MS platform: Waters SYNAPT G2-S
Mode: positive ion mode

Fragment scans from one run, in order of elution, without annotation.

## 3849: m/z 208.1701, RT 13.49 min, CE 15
208.1688,1000 177.1138,527 176.1106,364 79.0520,343 123.0720,308 123.0671,291 58.0369,254 192.1347,247 121.8377,217 178.1217,201 150.0924,192 61.0093,188 165.0713,184 205.8406,138 136.0515,130 163.0444,125 133.0626,117 171.1920,117 147.0403,113 193.1410,109 175.8871,105 134.0603,100 112.9700,96 192.1450,96 199.2010,96 75.0240,88 119.0852,88 136.0744,87

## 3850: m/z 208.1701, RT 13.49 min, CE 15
208.1692,1000 192.1350,406 108.9794,337 192.1431,295 178.1180,263 177.1129,258 121.0669,211 193.1406,200 107.0883,168 172.0800,142 136.0769,135 152.0621,121 135.0795,119 198.0886,111 190.1244,105 124.8551,100 55.9645,94 109.1016,89 153.1069,89 150.0918,84 176.0676,83 55.8916,79 180.1307,79

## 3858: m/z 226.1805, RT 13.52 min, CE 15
210.1343,1000 162.1499,943 180.1783,830 173.0425,717 165.0992,547 90.9751,490 141.1795,490 100.0732,434 119.1165,415 182.0742,415 69.0036,414 121.1036,396 155.9792,396 70.0753,358 97.1046,358 128.9945,358 164.8236,358 69.0708,340 141.0717,340 144.9909,340 119.0081,321 170.9919,318 51.0445,302 160.8043,302 118.0787,283 131.0794,283 151.1064,283

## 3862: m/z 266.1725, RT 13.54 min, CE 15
180.9994,1000 139.1793,804 261.1969,643 238.1436,500 195.2120,482 219.1593,402 98.0202,393 51.9089,375 245.8997,286 114.9067,259 196.9246,259 136.0638,241 241.9575,241 179.1412,232 241.0659,223 163.1059,214 247.2138,214 204.0921,205 236.7525,196 95.0527,185 107.0882,170 76.8895,152 188.9112,151 212.0480,143 119.0821,134 146.9334,134 173.0021,134 251.8861,134

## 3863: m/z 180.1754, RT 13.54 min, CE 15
81.0756,1000 110.0936,580 116.8835,540 145.1015,520 149.0266,520 163.0423,440 77.0367,435 151.0558,300

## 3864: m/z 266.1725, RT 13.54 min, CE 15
172.1197,1000 125.1004,895 166.1624,816 133.1040,684 237.1638,684 266.1756,658 204.1354,605 225.0364,579 73.0462,500 208.1262,500 97.0672,421 241.0853,395

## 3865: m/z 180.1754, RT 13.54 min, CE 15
77.0386,1000 106.0637,685 130.0630,548 93.0561,449

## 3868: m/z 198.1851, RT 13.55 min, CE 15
63.9141,1000 192.1510,768 74.0874,732 156.1779,571 92.0490,518 193.9284,464 73.0200,458 92.9882,447 145.9709,447 157.1015,375 125.9457,357 109.0784,339 170.0986,322 172.1025,322 126.0727,302 144.0635,286 128.0624,268 152.0719,268 169.0811,250 181.0098,250

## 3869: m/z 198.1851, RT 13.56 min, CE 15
94.0751,1000 170.0967,805 170.0701,416 143.0867,390 131.0583,325 150.0769,295 183.1153,234

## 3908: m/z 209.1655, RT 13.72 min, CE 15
209.1644,1000 77.0125,139 167.8763,139 106.0640,124 179.1198,114 183.1194,114 183.8271,105 57.0504,97 54.9687,95 65.0399,95 190.8939,95 70.0286,86 177.0948,76 149.0719,72 194.1458,70 205.0638,70 178.1216,67 131.9003,63 95.9172,60 148.1257,60 172.0638,51 102.9483,48 131.0058,48 153.0992,48 195.1202,48 197.0430,48 126.0935,44 152.0526,44

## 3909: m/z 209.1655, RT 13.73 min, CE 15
209.1627,1000 139.0786,240 94.0602,206 152.0629,160 193.1474,131 154.1262,120 191.1707,114 93.0719,103 153.0920,91 192.8955,91 99.8863,86 186.1237,86

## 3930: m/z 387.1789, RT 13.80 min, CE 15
105.0703,1000 314.0605,161 323.2967,100 148.9604,64 106.0746,58 114.0012,58 357.9034,57 269.1140,55 337.6683,52 103.0556,50 222.9713,46 128.0647,43 364.3387,43 77.0367,43 130.0919,41 96.1296,41 289.7218,40 127.0783,40 135.1220,38 132.1662,36 306.8873,36 120.1083,34 138.1639,34 141.9519,33 260.2217,33 181.2112,32 206.1417,32 59.9880,30

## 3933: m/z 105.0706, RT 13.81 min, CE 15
86.6372,1000 89.7488,968 61.6752,902 77.0385,839 70.2362,742 79.7862,709 60.6609,548 57.3165,484

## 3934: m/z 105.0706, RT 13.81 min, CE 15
95.3191,1000

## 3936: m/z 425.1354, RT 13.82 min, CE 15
379.1260,1000 201.0804,878 314.2357,797 240.0677,689 163.9058,676 240.1414,662 201.1331,648 206.0689,622 394.4085,622 425.1353,608 269.8886,567 186.9158,554 253.8169,554 383.8765,554 422.9154,554 421.2590,541 137.0961,540 169.0993,527 421.6994,527 71.9399,487 269.1441,473 409.9016,473 198.2129,459 306.2786,459 390.8708,459 404.8643,459 307.6718,446 361.8671,446

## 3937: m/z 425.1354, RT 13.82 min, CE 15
422.1232,1000 331.0517,741 340.7658,704 226.0719,592 311.9208,592 343.8442,592 261.8884,555 120.0810,500 371.2348,500 425.1317,497 219.1139,482 268.8972,482 411.2537,482 245.0875,463 393.1709,444 324.3175,370 321.3419,352 279.2442,259

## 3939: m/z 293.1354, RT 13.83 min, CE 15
181.8141,1000 274.2176,753 133.0661,699 164.1071,630 260.8256,630 271.2008,616 258.2601,603 228.2525,589 244.8722,575 211.1189,548 193.1867,521 276.9483,521 179.2249,507 111.0822,505 165.0711,479 150.0899,425 153.0669,397 213.8424,397 223.9528,397 224.8020,397 167.8683,384 231.1076,384 293.1356,384 57.0329,370 201.0737,370 146.1023,356 178.0652,356 193.8969,356

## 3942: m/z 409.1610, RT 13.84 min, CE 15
409.1637,1000 101.9415,533 222.1811,243 369.3119,225 308.2586,212 386.9795,212 370.1287,208 234.8600,184 376.2463,184 267.9223,174 302.1894,157 128.9626,150 234.9559,143 325.1849,143 202.8726,137 257.7941,137 298.3200,133 301.6791,133 344.7585,130 235.2927,126 109.0992,123 403.8004,123 310.9865,120 317.6581,120 386.6869,120 284.1281,116 375.8480,113 228.2037,109

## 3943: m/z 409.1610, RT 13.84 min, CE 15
409.1622,1000 273.2861,233 355.6991,218 266.0340,184 133.0732,96 173.0010,91 245.3007,91 260.1407,91 344.7726,91 209.1177,78 364.8499,74 120.0182,66 377.2537,66 147.0799,64 207.1337,64 272.9816,61 77.0384,59 121.1055,59 121.0775,56 240.8600,54 308.2541,54 373.2089,54 151.1123,51 305.1478,51 376.2548,51 89.9223,47 147.0870,44 282.2414,37

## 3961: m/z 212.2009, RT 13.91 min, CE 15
212.1980,1000 131.1309,714 160.8960,592 208.2274,541 185.1023,521 171.7930,479 61.8933,439 154.1518,408 129.0646,388 99.9844,367 147.9273,357 196.9429,357 176.0916,347 167.0878,337 153.0703,326 64.9617,316 67.0514,316 158.0873,283 171.1114,275 190.8807,275 165.2085,265 131.8527,263 133.1418,224 162.0114,224 193.8002,214 194.8561,204 142.1680,204 102.1402,184

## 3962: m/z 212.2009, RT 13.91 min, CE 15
95.0880,1000 209.2613,789 171.8102,507 155.1418,451 128.0511,437 185.0768,437 141.0707,408 165.0682,408 212.1976,408 136.0974,394 139.0851,366 67.0562,310 85.9023,309 140.0210,263 93.9701,225

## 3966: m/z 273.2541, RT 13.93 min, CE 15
212.2006,1000 213.2022,236 160.8744,126 259.2954,105 71.0391,103 259.8535,103 181.2334,80 185.1333,70 240.0501,69 93.0207,65 137.0832,63 157.0632,61 116.1228,55 227.8565,55 230.1293,53 213.2079,53 141.0702,50 155.8286,50 119.0845,46 134.1083,46 172.0394,44 172.1340,44 188.0848,44 212.9083,44 61.9569,43 76.0386,43 219.1237,42 79.0568,40

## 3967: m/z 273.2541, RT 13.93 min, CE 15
212.1983,1000 212.2037,489 199.0965,167 115.0583,158 253.1941,142 71.0840,121 202.0485,121 87.0629,117 238.9552,117 160.0940,113 171.0341,104 258.1915,104 191.0800,100 234.1010,100 144.8594,100 117.0712,96 180.0891,95 213.2057,88 231.1914,83 115.0960,79 201.0494,75 128.0602,67 167.9951,67 175.1272,63 213.1970,58

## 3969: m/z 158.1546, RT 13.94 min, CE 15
50.0805,1000 129.9772,678 110.8912,676 101.0597,675 158.1559,514 94.0368,512 131.0528,512 57.0699,488 111.8895,463 128.0655,463 57.8886,459 90.0317,415 58.8907,386 133.9084,366 93.0624,342

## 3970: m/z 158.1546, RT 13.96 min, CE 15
118.0642,1000 105.0337,428 119.0857,428

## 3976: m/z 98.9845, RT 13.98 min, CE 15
61.0144,1000 53.9171,754

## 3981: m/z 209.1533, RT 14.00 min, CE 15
172.9711,1000 200.1486,935 209.1554,854 98.9979,820 173.8760,803 147.1170,738 178.1199,705 134.1194,656 181.1906,639 180.1232,606 154.0771,508 183.1174,508 181.2177,492 192.1147,492 123.0480,475 141.9700,443 95.0846,426 209.1494,425 58.9361,423 85.0335,410 112.0749,410 149.0959,410 111.9171,394 195.8618,394 179.1077,379 192.1385,377 193.1733,377 109.0316,361

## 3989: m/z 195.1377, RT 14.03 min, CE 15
135.0465,1000 189.1515,635 172.1703,619 158.0750,508 93.0607,492 131.0277,492 134.0242,413 160.0527,349 152.0908,333 165.0697,333 139.0793,317 152.0607,317 148.9963,286 96.0867,283 143.0893,262 189.1886,238

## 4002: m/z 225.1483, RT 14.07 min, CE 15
225.1488,1000 214.8420,445 94.0210,419 121.9893,419 157.8296,376 168.0280,325 164.0553,308 210.1210,274 107.0900,265 168.0427,265 180.2079,257 214.2154,248 140.1038,222 142.0334,222 99.0436,205 145.1460,197 118.0715,188 209.1189,188 74.0315,171 151.9341,171 209.9427,171 123.9196,162 92.9641,154 152.9041,145 182.0766,128 115.8697,120 121.1007,120

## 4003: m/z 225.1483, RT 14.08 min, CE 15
225.1469,1000 119.0871,265 210.1238,202 94.0671,193 137.0984,157 185.0738,157 152.0647,117 153.0884,107 154.1286,94 192.9012,76 147.0587,72 168.0922,72 108.0626,70 212.1264,67 153.0930,36

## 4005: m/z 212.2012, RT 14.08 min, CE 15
96.8664,1000 61.0178,961 71.0888,904 212.2011,846 115.8661,827 171.0816,769 63.9440,711 197.1554,692 63.9528,635 95.9164,615 197.7872,615 133.0821,596 139.0784,539 195.9780,500 135.1334,461 121.1313,385 134.1027,385 137.0730,380 81.0704,365 80.8737,308 181.9710,308 58.9363,289 69.0798,289 200.1059,289 72.0790,269

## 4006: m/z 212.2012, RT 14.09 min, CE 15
212.2004,1000 166.0655,706 167.0693,529 67.0927,382 93.0696,382 85.1021,364 78.0413,292 184.0364,250 80.0471,221

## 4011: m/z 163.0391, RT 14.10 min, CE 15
117.0596,1000 149.0719,904 96.9363,885 133.0236,673 137.1054,404 102.0931,289

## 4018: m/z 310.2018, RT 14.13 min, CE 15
310.2005,1000 308.3812,797 105.0704,689 237.1341,581 151.0786,521 218.9342,482 111.0807,453 271.0605,443 270.9472,433 245.1527,423 265.1954,423 119.0837,413 253.8246,404 296.7871,384 149.0230,364 166.1229,364 260.1928,364 295.1738,335 125.0960,325 131.0835,325 155.0780,325 168.0617,325 274.3411,325 223.7607,305 264.2307,305 85.9490,305 172.1598,285 228.0412,276

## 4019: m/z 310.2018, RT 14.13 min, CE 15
310.1994,1000 125.0979,473 123.0797,274 214.1361,247 171.0833,237 194.1198,226 126.0978,220 236.1252,215 251.0568,210 121.1011,204 178.0958,199 245.1562,188 135.0841,172 222.0970,161 149.0719,151 200.9920,145 185.0827,145 168.0608,140 247.1689,140 224.0882,129 256.3056,124 121.0285,118 126.0497,118 129.0710,113 237.1366,113 265.1821,113 270.1113,113 195.0818,108

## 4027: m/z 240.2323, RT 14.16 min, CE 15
240.2320,1000 213.8965,864 57.9194,803 121.0748,606 135.1150,591 141.0387,591 222.8728,530 96.0482,500 135.0789,500 177.0460,470 141.0142,455 211.0689,455 155.8391,439 185.0381,439 153.0690,424 154.9567,379 78.0413,362 151.0854,360 211.0586,336 130.0632,333 84.8724,318 228.1040,318 226.1153,303 123.1670,299 110.0961,288 179.1064,273 184.0732,273 206.9929,273

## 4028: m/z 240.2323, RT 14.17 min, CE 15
240.2322,1000 153.1122,644 83.0302,562 107.0516,529 180.1030,448 226.0864,391 191.0819,379 200.0929,368 109.0653,299 175.0567,299 134.9921,264 143.0866,264 105.0575,253 184.1236,241 179.0839,230 217.1236,218 229.1380,218 153.1014,207 109.1009,182 233.2535,172 134.0184,161

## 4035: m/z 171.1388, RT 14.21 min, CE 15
160.0669,1000

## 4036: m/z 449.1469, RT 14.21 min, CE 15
337.0207,1000 393.0799,502 338.0237,376 393.0908,213 163.0149,180 285.9869,151 449.1503,151 409.0258,141 410.7471,141 394.0894,137 58.9947,134 441.5270,124 91.0556,98 412.0920,95 245.1352,92 127.0546,88 261.1462,82 223.0787,79 224.1373,75 265.1132,75 126.0610,72 242.9813,72 300.0497,72 272.9455,65 295.1145,65 279.1949,62 383.1754,62 316.8016,59

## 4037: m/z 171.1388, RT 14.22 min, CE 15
103.0555,1000 128.0657,750 158.0722,574

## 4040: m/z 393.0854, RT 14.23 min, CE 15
337.0206,1000 175.0187,975 248.0848,909 83.0502,831 270.1700,792 107.0708,649 372.9045,649 377.9395,584 325.8223,571 76.0595,545 156.8942,520 85.9378,493 280.2987,455 315.9076,455 363.1447,455 82.0368,442 149.0266,442 138.0753,401 336.2332,395 236.0046,390 272.1085,364 120.0891,364 308.8083,364 343.6795,364 119.9262,362 68.0711,351 262.0952,351 388.9965,351

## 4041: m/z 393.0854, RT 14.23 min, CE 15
337.0220,1000 248.7382,403 119.0892,396 187.0169,333 388.2523,302 292.2086,240 346.2393,233 131.1347,225 364.8148,225 376.7805,225 207.1502,217 296.3256,171 393.0822,171 95.0838,163 230.0090,155 264.1746,154 157.0072,147 186.8574,140 291.1928,140 275.0944,139 287.1524,132 338.0244,116 148.0902,109

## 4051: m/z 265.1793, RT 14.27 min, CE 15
235.1354,1000 255.8369,440 105.0694,426 132.0325,381 121.0959,367 211.0484,330 260.7225,301 163.8041,271 147.0801,257 250.1568,257 241.0682,249 77.9003,248 193.0853,242 50.9438,240 171.1004,235 198.2132,235 91.0618,229 157.1006,227 108.8627,220 66.0177,213 265.1772,213 178.8915,205 91.0569,200 236.1471,198 248.1207,191 72.8934,176 191.1344,176 235.1253,174

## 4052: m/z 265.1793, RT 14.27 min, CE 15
265.1754,1000 244.2313,672 235.1235,651 250.1588,633 208.1653,620 91.0562,557 136.0746,367 73.0150,346 234.1181,315 203.7717,304 108.0897,303 258.1002,294 135.0810,273 135.1089,273 143.0813,270 133.1023,262 176.1190,242 78.9241,239 135.1150,231 156.0801,210 219.1035,200 111.9789,189 203.1424,189 97.9285,178 105.0709,178 127.0562,176 120.1502,168 128.0617,157

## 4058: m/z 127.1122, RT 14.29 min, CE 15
51.0648,1000 105.0162,1000 55.8909,667 115.9768,649 116.8359,579 106.9512,474 88.1040,470 81.0940,452 111.9541,421 98.0228,351 112.1508,351 84.0949,277

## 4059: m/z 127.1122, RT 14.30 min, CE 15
104.9411,1000

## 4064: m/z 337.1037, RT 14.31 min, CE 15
164.8395,1000 307.3760,776 239.0568,763 144.0634,697 183.0359,697 329.9695,619 100.1390,592 166.1528,579 317.1046,566 305.3290,553 230.0994,526 254.8626,513 314.3087,513 171.1404,500 235.8114,487 242.0110,474 229.2698,460 330.0605,460 260.2163,447 322.2607,447 115.0020,447 276.8262,421 175.1960,408 275.8163,395 164.2098,382 289.1714,355 186.9091,342 228.8009,342

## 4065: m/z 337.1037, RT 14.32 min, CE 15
161.1349,1000 192.1426,791 337.1034,716 153.0564,702 130.0723,507 180.8722,463 295.1107,448 194.0946,433 247.1793,418 158.0599,388 305.2112,388 227.8928,373 131.0852,328 171.1376,299 91.0535,297 149.0982,284 56.9704,239 187.1493,224 200.1157,224

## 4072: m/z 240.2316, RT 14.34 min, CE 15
114.1552,1000 140.8429,774 114.0198,758 138.8878,629 167.0736,629 222.1881,564 162.1532,548 78.9998,546 101.0312,516 207.9168,516 185.0634,484 123.1049,452 209.0955,452 235.7370,452 77.0313,436 207.9404,436 135.0922,419 167.0830,419 102.0352,415 129.0699,403 117.0737,355 133.1381,355 238.2856,355 76.9024,349 147.1169,339 95.0846,318 163.0910,306 187.1660,306

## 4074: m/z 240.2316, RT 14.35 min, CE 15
169.0796,1000 93.0708,932 148.0751,750 64.9827,659 222.1817,591 211.0466,500 233.1902,500 110.0641,477 123.0839,432 157.0855,432 155.0583,409 211.0562,409 182.0665,386 185.1213,378 142.0806,364 234.1658,364 119.0828,341 221.1182,341

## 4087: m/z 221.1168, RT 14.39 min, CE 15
123.9103,1000 137.8340,1000 66.0531,997 188.1062,983 152.0627,850 118.8703,667 73.0310,550 107.0851,550 175.0884,533 151.1138,483 207.0321,483 121.0033,467 192.0004,467 118.8373,450 146.0599,433 176.1166,431 119.0852,377 91.0544,367 95.0482,367 167.1837,367 192.9766,367 71.0139,350 195.0634,333 86.0682,317 91.9286,283 113.0961,283 137.0612,283 161.1100,283
